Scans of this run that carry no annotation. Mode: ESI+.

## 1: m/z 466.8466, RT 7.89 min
115.1093	26
173.1539	57
174.1521	29
185.1349	42
214.1546	45
233.1756	20
243.1751	62
272.1963	23
301.2209	21
330.2422	21
384.3159	16
455.3296	91
455.8280	100
456.3331	57
456.8218	28
463.8405	55
464.3452	55
464.8409	39

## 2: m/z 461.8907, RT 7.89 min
115.1115	37
117.0900	30
173.1538	62
214.1548	44
231.1928	24
233.1746	18
243.1747	28
272.1984	16
272.6975	17
301.2160	21
383.3117	15
451.8457	18
452.8513	100
453.3518	51
453.8560	20
455.3275	95
455.8279	62
456.3300	17

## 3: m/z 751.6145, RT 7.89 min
108.0844	29
115.1116	51
117.0898	33
173.1549	84
175.1353	25
231.1966	15
233.1751	33
243.1723	15
271.1221	15
328.2633	15
365.1334	15
743.0607	19
743.5704	21
744.0677	27
744.5471	23
748.4947	17
749.5369	100
749.9963	16

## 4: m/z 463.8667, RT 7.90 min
115.1112	24
117.0923	10
173.1539	43
185.1330	11
214.1558	35
231.1946	14
243.1760	20
272.1971	21
272.6956	17
383.3131	28
452.8524	26
453.3538	20
453.8504	13
454.3222	11
455.3281	100
455.8316	36
456.3311	13
461.3667	12

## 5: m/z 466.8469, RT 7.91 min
115.1127	32
117.0904	24
173.1537	78
214.1570	59
231.1919	41
235.1814	24
243.1743	27
272.1916	36
272.6971	41
384.3168	28
455.3285	76
455.8276	100
456.3310	39
456.8335	27
463.8419	61
464.3438	32
464.8423	29
465.3140	28

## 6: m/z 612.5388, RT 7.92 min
133.0864	27
155.0701	24
166.0908	34
177.1086	30
187.0091	29
195.1323	23
283.2497	26
289.1829	29
311.2904	29
353.2226	24
371.2260	52
373.2349	25
378.9334	33
395.2637	27
595.4769	100
596.4851	83
597.4750	38
607.8635	26

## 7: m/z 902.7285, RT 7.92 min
115.1117	42
116.1137	17
117.0902	26
159.1369	18
173.1536	100
174.1575	17
175.1326	19
176.1362	18
231.1560	20
231.1959	89
289.2390	39
290.2456	18
291.2176	18
347.2835	25
349.2593	26
463.3690	16
887.6650	54
888.6627	24

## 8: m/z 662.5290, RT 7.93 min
107.9667	43
145.1205	100
147.0847	51
175.1325	34
217.1785	43
226.9585	40
284.1773	40
289.2318	43
337.1117	43
402.1436	30
417.2658	43
535.7733	55
557.3296	51
601.7274	40
649.5329	47
658.5474	30
659.4256	43
659.5458	85

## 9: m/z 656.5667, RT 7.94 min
89.0609	7
133.0808	10
166.0957	7
175.1374	18
177.1111	24
205.1158	8
206.7907	8
221.1362	8
225.2572	12
283.1691	7
291.7137	8
307.2466	7
309.1894	13
415.2569	17
444.2316	8
639.5026	100
640.5080	34
640.5846	7

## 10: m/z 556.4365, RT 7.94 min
107.9666	7
133.0851	16
243.1289	8
265.1580	7
272.2527	7
311.2933	100
311.3421	9
312.2931	13
313.2946	13
546.4280	8
546.8789	8
547.8903	31
548.3862	12
548.8895	14
549.3831	9
550.8765	9
551.3748	8
553.4869	9

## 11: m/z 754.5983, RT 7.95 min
115.1111	14
117.0918	16
118.0958	3
173.1522	11
174.1569	5
175.1302	6
231.1935	9
233.1750	9
289.2354	4
301.2197	5
737.4830	4
743.0575	4
743.5604	5
744.0729	5
751.5743	100
752.0751	96
752.5764	48
753.0762	16

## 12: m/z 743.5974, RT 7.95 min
115.1117	76
173.1529	100
174.1560	23
231.1950	50
233.1768	41
243.1692	21
289.2366	28
298.7411	54
299.7447	21
327.7612	37
347.2780	27
356.7798	42
365.1399	30
365.2843	22
395.3147	34
407.3008	27
414.8294	21
443.8435	29

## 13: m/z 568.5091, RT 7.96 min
133.0860	16
141.1615	5
177.1104	29
221.1378	6
225.2579	6
265.1685	6
283.1715	6
311.2954	4
313.3135	13
314.3114	7
327.2010	16
328.2072	9
357.3352	9
507.4196	6
508.4227	5
551.4522	100
552.4551	36
553.4553	10

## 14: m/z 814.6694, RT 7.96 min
95.0880	35
98.9199	33
111.1190	33
117.0892	78
133.0844	85
177.1151	42
211.2025	32
233.0701	38
309.1852	40
337.1004	42
338.1013	35
339.3325	33
393.9796	33
399.2576	37
619.8770	37
757.7606	45
797.5983	100
798.6078	62

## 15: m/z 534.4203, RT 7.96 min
133.0832	19
157.1203	32
163.1164	16
175.1392	13
252.9067	13
261.7116	13
290.7272	20
308.2162	13
311.2955	100
312.2960	35
322.2182	13
333.1934	13
487.3342	13
508.6872	13
525.8793	33
528.3546	25
528.8551	21
531.8937	34

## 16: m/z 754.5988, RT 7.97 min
115.1119	12
117.0899	16
173.1540	17
174.1517	4
175.1335	4
231.1971	4
232.1971	6
233.1762	5
261.2101	3
659.4656	3
743.0601	7
744.5579	4
746.0372	4
751.5723	83
751.8460	4
752.0748	100
752.5747	44
753.0740	20

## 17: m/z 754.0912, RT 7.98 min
115.1114	12
117.0907	11
173.1530	13
175.1306	4
231.1964	4
291.2099	6
365.1329	7
407.3028	3
485.3506	3
504.3608	3
743.0594	5
743.5486	4
744.0509	3
751.5751	100
752.0742	92
752.2272	4
752.4672	3
752.5779	43

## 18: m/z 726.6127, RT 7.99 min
222.1364	23
227.1771	32
246.0861	28
265.1637	38
295.3004	23
299.7104	23
335.1687	27
337.0969	34
339.3249	23
351.1964	27
383.3530	38
459.2846	30
503.3075	26
685.9698	24
709.5434	100
709.6287	28
710.5457	72
711.5507	38

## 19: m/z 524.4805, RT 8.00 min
133.0852	21
134.0893	3
141.1632	2
177.1118	13
221.1382	3
239.1510	3
265.1595	3
269.2851	4
283.1755	18
313.3095	13
314.3111	5
357.3416	3
358.3381	3
463.4003	3
507.4257	100
508.4280	35
509.4311	8
510.4344	3

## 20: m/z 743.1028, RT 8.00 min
115.1106	47
117.0896	30
173.1535	100
231.1939	42
232.1976	18
233.1730	48
251.1865	22
269.7224	28
270.2212	20
289.2361	23
298.7387	28
309.2153	19
327.7626	21
328.2586	21
356.7829	27
357.2820	28
385.8064	22
503.4187	18

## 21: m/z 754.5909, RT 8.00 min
115.1110	9
117.0920	8
173.1523	21
175.1336	3
231.1933	9
233.1741	6
269.7181	5
529.2769	4
661.4533	4
743.0660	5
743.5601	5
744.0516	3
751.2421	5
751.5717	98
752.0718	100
752.4659	5
752.5764	55
753.0724	28

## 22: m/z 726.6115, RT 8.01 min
126.0793	17
133.0876	36
177.1084	35
221.1435	16
232.1332	17
243.1444	20
263.1578	22
328.8219	16
337.1011	20
339.7081	16
418.3139	19
490.2838	16
503.3117	16
540.3892	16
545.8287	20
709.5427	100
723.1356	18
725.0276	22

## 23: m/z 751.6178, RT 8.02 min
115.0777	30
115.1120	100
117.0940	40
173.1529	96
174.1582	28
175.1312	27
185.1376	19
231.1949	36
233.1720	56
291.2185	20
327.7647	30
337.1041	21
580.8092	21
627.0355	19
669.3718	21
743.0673	25
743.5770	29
746.0424	28

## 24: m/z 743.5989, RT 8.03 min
115.1139	54
117.0906	66
173.1535	100
175.1306	32
231.1961	60
232.1985	44
233.1746	47
269.7202	36
298.7426	39
299.2375	38
327.7623	64
347.2791	28
349.2516	37
356.7808	51
394.8043	38
397.2817	30
463.3689	27
544.4006	27

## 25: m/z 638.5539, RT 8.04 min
91.0584	21
133.0858	47
177.1099	43
178.1178	17
179.1808	19
221.1380	52
227.2099	17
242.8809	17
339.3281	18
371.2295	61
383.3492	42
495.8417	17
498.7413	17
552.7059	17
594.2735	18
621.4922	100
622.4947	87
623.5084	20

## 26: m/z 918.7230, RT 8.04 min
133.0826	13
155.9848	8
311.2937	100
312.2979	33
341.9367	10
411.9335	9
451.9524	9
543.9608	9
545.9547	8
565.9561	18
566.9609	13
657.9753	8
677.9749	20
781.9213	8
789.9927	34
901.6409	11
902.6428	8
915.6351	9

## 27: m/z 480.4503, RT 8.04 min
101.0990	12
115.1112	37
116.1125	16
117.0908	55
133.0862	12
173.1532	100
174.1545	12
176.1386	9
203.1655	9
231.1953	35
233.1733	51
251.1873	11
289.2403	24
291.2173	10
313.3121	11
405.3206	15
463.3993	40
464.4065	15

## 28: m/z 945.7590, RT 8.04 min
101.0950	10
115.1121	40
116.1186	10
135.0052	11
160.1440	10
173.1527	95
174.1549	24
175.1349	13
231.1949	100
232.1966	22
233.1772	17
249.2146	11
289.2379	49
291.2184	38
347.2842	26
349.2592	11
455.2782	10
942.6024	10

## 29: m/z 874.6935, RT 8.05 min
115.1089	7
127.1419	7
177.1136	7
215.1415	8
219.1258	8
284.2709	7
309.2778	7
310.2755	7
311.2949	100
312.2983	43
313.3086	7
327.2051	7
464.3846	8
496.3112	9
505.4281	7
550.5580	7
554.8582	8
858.6284	9

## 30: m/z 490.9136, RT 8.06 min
115.1116	23
117.0913	10
173.1530	41
174.1550	7
214.1557	20
231.1944	20
233.1754	10
243.1753	23
269.7182	29
272.1971	13
298.7380	15
301.2185	9
481.8710	100
482.3728	72
482.8723	25
484.3500	61
484.8510	42
485.3524	13

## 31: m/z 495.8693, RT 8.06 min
115.1122	13
117.0911	8
173.1537	33
185.1350	10
214.1548	21
231.1960	16
243.1749	19
272.1969	25
301.2187	17
301.7191	7
429.2787	8
484.3488	74
484.8488	48
485.3508	27
492.8615	100
493.3662	74
493.8660	38
494.3645	7

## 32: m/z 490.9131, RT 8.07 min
115.1118	28
173.1539	52
174.1564	10
214.1554	28
231.1952	18
233.1750	14
243.1753	22
269.7188	17
272.1981	17
289.2390	10
298.7404	11
301.2180	10
481.8712	100
482.3729	47
482.8734	24
484.3492	68
484.8513	34
485.3503	12

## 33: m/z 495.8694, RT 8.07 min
115.1120	21
173.1534	29
185.1335	15
214.1561	30
231.1953	10
243.1758	25
272.1987	18
272.7003	12
301.2184	12
311.2148	10
330.7370	9
484.3490	81
484.8517	61
485.3506	24
492.8630	100
493.3652	62
493.8675	29
494.3679	13

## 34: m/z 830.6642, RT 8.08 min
96.0014	6
173.1514	5
179.1782	5
265.1710	5
302.8749	5
309.2805	6
311.2960	100
312.2965	32
344.2193	5
365.1438	5
409.7137	5
532.4371	5
659.7774	5
699.7277	5
769.5568	5
803.4664	7
813.5894	21
815.6142	4

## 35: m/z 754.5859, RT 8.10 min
115.1108	11
117.0906	6
173.1542	16
175.1330	5
231.1946	7
233.1793	4
327.7556	4
485.3420	4
704.5135	3
743.0643	6
743.5585	3
744.0738	3
745.5300	4
751.4819	4
751.5729	86
752.0762	100
752.5746	39
753.0773	21

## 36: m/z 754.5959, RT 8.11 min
115.1113	12
116.1143	4
117.0897	7
173.1523	14
174.1581	4
175.1333	4
231.1946	7
291.2207	4
299.2423	4
369.2600	5
429.2794	3
744.0739	6
751.5743	100
751.9050	3
752.0750	97
752.5745	62
752.7029	3
753.0735	24

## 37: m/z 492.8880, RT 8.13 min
115.1113	41
173.1530	83
214.1556	28
231.1958	34
243.1763	58
272.1962	38
289.2354	19
298.7397	19
301.2160	20
327.7592	13
481.8707	85
482.3723	56
482.8708	31
484.3497	100
484.8498	85
485.3528	39
490.3820	21
490.8861	22

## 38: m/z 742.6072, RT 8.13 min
115.1126	19
117.0890	17
133.0840	12
159.1367	9
173.1527	56
177.1083	20
231.1968	21
233.1748	18
269.7180	21
272.1969	14
289.2386	25
298.7358	20
301.2166	9
311.2937	100
312.3026	16
313.3022	9
327.7588	27
359.2623	11

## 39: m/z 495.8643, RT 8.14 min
115.1120	19
116.1157	18
133.0855	12
173.1542	31
185.1359	22
214.1559	45
231.1962	16
232.1967	13
243.1777	22
272.1973	20
301.2207	19
330.2419	20
484.3456	66
484.8505	60
485.8555	14
492.8615	100
493.3654	99
493.8651	20

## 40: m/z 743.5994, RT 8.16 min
115.0761	39
115.1119	54
117.0910	55
173.1513	100
175.1309	28
231.1935	55
233.1755	44
234.1755	33
249.2044	31
269.7177	33
270.2194	36
289.2404	79
298.7420	49
311.2937	58
336.7574	33
349.2524	28
357.2844	36
365.7767	27

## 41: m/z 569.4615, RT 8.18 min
115.1089	22
117.0953	21
133.0855	23
157.1231	27
158.1246	22
175.1289	22
234.1793	28
264.1812	23
273.2049	20
290.7332	22
357.7693	23
377.7767	24
530.8659	24
560.9182	80
561.4171	100
561.9352	31
563.8969	25
567.3932	31

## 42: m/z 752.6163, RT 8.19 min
115.1108	51
117.0900	56
173.1550	100
175.1326	21
176.1360	14
231.1934	27
233.1774	18
255.1560	18
269.7163	18
289.2345	16
298.7439	19
428.3151	14
541.4203	17
737.4912	21
743.0527	51
743.5645	25
744.0566	26
745.5428	14

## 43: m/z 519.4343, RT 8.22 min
115.1122	20
117.0910	15
173.1539	29
174.1580	12
214.1567	9
231.1942	17
233.1725	13
243.1745	11
269.7195	19
270.2192	9
299.2445	11
356.7871	9
510.8931	100
511.3954	67
511.8951	18
513.3707	28
513.8741	13
514.3694	14

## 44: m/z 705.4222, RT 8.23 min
115.0768	33
137.1271	34
155.1119	33
207.0279	31
237.8873	33
239.0877	53
255.2294	31
265.0988	43
283.2693	33
309.1269	36
353.1585	39
365.1342	80
512.3481	33
582.4775	40
585.4340	100
626.5065	34
638.4223	31
703.1549	36

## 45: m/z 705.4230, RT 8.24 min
112.0871	47
142.9474	35
211.1618	36
216.9151	35
283.1191	38
283.2625	35
306.8422	36
312.9143	40
313.0867	40
361.0216	44
365.1343	100
406.2956	53
419.9049	38
434.0034	42
522.7643	40
564.0416	36
585.4380	85
588.8089	45

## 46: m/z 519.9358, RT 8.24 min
115.1108	23
117.0910	13
173.1538	46
174.1585	7
175.1355	7
214.1556	12
231.1941	18
233.1748	11
269.7208	14
289.2359	8
298.7404	12
327.7581	7
510.8916	100
511.3942	58
511.8972	21
513.3700	37
513.8703	26
514.3707	10

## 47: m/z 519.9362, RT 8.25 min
115.1111	20
117.0895	11
173.1531	44
214.1540	9
231.1950	15
233.1737	9
243.1754	8
269.7176	15
272.1974	11
289.2357	9
298.7410	9
327.7603	8
510.8911	100
511.3940	72
511.8937	24
513.3701	41
513.8713	21
514.3718	9

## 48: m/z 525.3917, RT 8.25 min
117.0896	7
173.1532	22
185.1335	7
214.1552	15
231.1931	8
243.1725	11
272.2008	10
272.6986	11
289.2334	8
513.3707	30
513.8718	35
514.3726	32
514.8801	10
515.3791	7
521.8851	57
522.3841	100
522.8866	66
523.3876	22

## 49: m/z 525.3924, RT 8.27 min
115.1114	10
173.1530	21
185.1335	6
214.1561	9
231.1970	11
233.1747	7
243.1756	15
272.1963	9
272.6978	8
301.7204	9
513.3715	18
513.8707	52
514.3708	31
514.8729	10
521.8829	42
522.3857	100
522.8859	73
523.3857	21

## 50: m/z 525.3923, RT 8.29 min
115.1106	13
173.1534	28
185.1352	6
214.1546	17
231.1952	12
232.1996	6
243.1749	14
272.1972	15
272.6975	6
301.7181	8
513.3691	18
513.8696	38
514.3736	29
514.8715	6
521.8822	54
522.3846	100
522.8863	58
523.3864	19

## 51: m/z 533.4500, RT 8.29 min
117.0891	43
173.1524	63
233.0640	32
252.1503	25
313.2588	25
365.1209	27
367.7486	26
446.8586	26
450.3917	25
513.3997	28
521.3564	40
522.3656	40
524.9062	38
525.4064	63
529.8666	59
530.3658	37
530.8731	100
531.3807	32

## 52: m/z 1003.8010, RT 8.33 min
115.1107	28
117.0905	28
159.1354	11
173.0938	6
173.1524	100
174.1561	12
175.1355	12
231.1937	87
233.1758	11
249.2018	9
251.1802	7
289.2375	22
291.2158	10
307.2487	9
347.2807	17
348.2764	7
405.3214	8
465.3466	8

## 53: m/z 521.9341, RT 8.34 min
115.1111	23
173.1533	60
214.1544	13
231.1959	19
243.1757	14
269.7197	16
272.1972	17
298.7404	19
301.2176	12
510.8922	100
511.3929	63
511.8944	28
512.3979	12
513.3696	60
513.8719	37
519.4039	61
519.9072	38
520.4083	23

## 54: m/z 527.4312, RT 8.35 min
173.1487	6
231.1889	6
317.7051	5
339.2812	10
340.2908	6
424.1528	6
465.2417	7
476.8141	5
516.6504	5
518.8903	9
519.3745	6
523.7969	8
524.3594	100
524.4124	13
524.5688	6
524.8611	76
525.3604	31
525.8704	12

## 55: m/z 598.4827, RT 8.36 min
117.0897	27
135.0445	32
145.1212	27
157.1202	52
295.1089	26
303.8201	36
348.7748	34
349.2649	29
420.7449	27
549.8678	29
553.6833	27
589.9420	100
590.4404	86
590.9415	47
592.4042	34
595.4888	53
595.9293	51
596.5021	63

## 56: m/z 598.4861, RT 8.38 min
115.0759	24
117.0923	22
157.1210	51
184.8888	24
195.1459	23
215.1660	36
265.1903	40
320.2547	30
357.7767	28
381.8567	24
589.9386	100
590.4344	78
590.9451	39
591.0016	23
591.4361	23
592.4120	44
592.9191	50
596.4031	32

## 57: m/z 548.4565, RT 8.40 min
115.1124	13
117.0928	24
173.1547	33
231.1989	18
233.1713	27
243.1779	15
269.7180	30
272.1914	13
289.2371	26
328.2640	25
405.3186	10
406.3359	11
539.9133	100
540.4152	77
540.9097	45
541.4194	17
542.3899	26
542.8875	17

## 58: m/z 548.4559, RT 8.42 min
115.1108	11
117.0912	19
159.1368	8
173.1533	37
231.1943	13
233.1766	9
269.7197	9
270.2238	10
298.7401	12
301.2176	10
327.7597	9
539.9136	100
540.4147	82
540.9172	24
541.4135	13
542.3914	32
542.8890	20
543.3933	10

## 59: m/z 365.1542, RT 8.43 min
162.9058	58
179.0904	67
195.1182	64
243.0998	100
281.9126	64

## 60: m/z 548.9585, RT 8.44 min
115.1117	16
117.0911	11
173.1531	29
175.1326	7
231.1950	15
233.1749	16
243.1768	8
269.7195	14
272.1966	6
298.7398	15
327.7606	7
539.9150	100
540.4154	78
540.9167	27
541.4213	6
542.3906	31
542.8915	20
543.3937	7

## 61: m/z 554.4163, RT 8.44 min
115.1118	7
117.0928	4
173.1531	7
214.1541	8
231.1942	7
243.1787	5
272.1971	9
272.6990	7
301.2177	9
542.3922	10
542.8932	21
543.3941	15
543.8971	7
550.9053	52
551.4057	100
551.9080	60
552.4075	16
552.9097	7

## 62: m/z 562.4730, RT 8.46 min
107.9687	27
173.1514	100
174.1573	46
184.8835	34
191.0050	27
193.1460	29
231.1900	37
542.3871	47
550.3754	96
550.8693	78
553.9328	96
554.4324	70
554.9333	38
558.8826	37
559.3981	43
559.8906	52
560.3631	48
560.9005	38

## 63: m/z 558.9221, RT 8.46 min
115.1132	36
173.1517	44
233.1660	41
309.2034	24
354.8497	29
389.9100	26
396.2641	25
407.2987	26
471.8134	28
496.4044	25
550.3774	80
550.8839	100
551.3734	34
551.8746	60
553.9278	57
554.4301	30
555.3856	54
555.8845	41

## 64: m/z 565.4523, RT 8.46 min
115.1096	17
173.1534	22
175.1307	17
341.7771	16
366.1513	11
539.9058	15
540.4177	12
543.4023	14
554.4287	37
554.9389	12
555.4366	14
561.8770	15
562.3709	15
562.4415	100
562.8729	17
562.9444	91
563.4456	60
563.9437	24

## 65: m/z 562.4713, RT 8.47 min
115.1126	70
117.0919	33
173.1515	52
231.1916	41
347.2917	30
540.4200	26
542.3882	23
550.3821	24
550.8884	43
551.3729	44
553.9328	100
554.4316	67
554.9376	34
558.8911	44
559.3582	33
559.3943	64
559.8879	99
560.3884	25

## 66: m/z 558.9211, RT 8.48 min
115.1111	26
117.0909	50
173.1544	77
174.1578	19
175.1376	19
247.0509	27
280.1845	53
309.2017	32
405.3053	21
476.2072	21
539.9166	48
550.3764	100
550.8830	82
551.3830	30
551.8818	25
553.9285	68
554.9385	22
555.3835	27

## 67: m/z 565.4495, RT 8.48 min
115.1126	13
117.0918	7
214.1543	7
289.2326	6
301.2235	6
539.9109	7
542.8995	6
553.9333	28
554.4286	13
554.9260	15
561.8564	15
562.3710	17
562.4417	73
562.8612	8
562.9448	100
563.3575	7
563.4446	49
563.9479	15

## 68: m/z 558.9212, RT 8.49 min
115.1111	36
117.0915	17
173.1543	57
175.1297	16
231.1964	42
232.1970	15
233.1745	15
280.1842	35
291.2098	16
298.7441	24
425.1735	15
550.3785	69
550.8751	74
551.3807	19
553.9279	100
554.4318	43
555.3887	37
556.3917	17

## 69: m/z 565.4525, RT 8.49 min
173.1548	16
289.2391	13
301.7205	10
539.9072	12
540.4192	15
542.4041	10
553.9302	42
554.4327	33
554.9359	17
555.4191	13
555.9457	14
561.8725	10
562.3757	18
562.4406	100
562.8812	11
562.9445	98
563.4456	56
563.9467	26

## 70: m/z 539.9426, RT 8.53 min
115.1114	35
117.0904	31
173.1535	100
175.1328	18
214.1544	19
231.1944	53
233.1746	27
241.1989	18
243.1755	22
269.7192	59
270.2204	17
272.1985	17
289.2363	18
298.7406	29
301.2174	16
327.7625	15
328.2610	13
347.2792	13

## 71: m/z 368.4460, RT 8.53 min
107.9625	45
123.1144	47
139.1508	47
366.1371	100

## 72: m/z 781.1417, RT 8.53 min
110.1028	43
115.1107	53
158.9662	43
173.1516	100
175.1307	45
231.1998	57
234.1884	53
292.2267	49
311.2153	41
429.3073	41
440.7646	53
454.8754	47
488.3311	41
493.3481	53
595.8596	49
677.4512	41
773.5936	41
779.4243	55

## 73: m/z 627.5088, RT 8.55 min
117.0892	44
154.0934	36
157.1205	100
215.1603	32
233.1823	31
291.7238	37
331.2531	31
553.3838	74
590.8469	32
618.9656	58
619.4573	65
619.9604	53
620.4611	38
621.4501	49
621.9377	45
624.9336	73
625.4445	41
625.9512	31

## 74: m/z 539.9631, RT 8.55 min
115.1100	50
117.0906	27
173.1534	100
175.1339	19
185.1324	21
214.1518	36
231.1964	29
233.1748	34
243.1763	28
251.1857	20
269.7190	32
270.2215	22
272.1956	15
289.2389	22
298.7415	42
301.2155	20
327.7549	26
328.2599	13

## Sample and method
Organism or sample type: Homo sapiens
Mass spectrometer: maXis
Material: skin swab
Study: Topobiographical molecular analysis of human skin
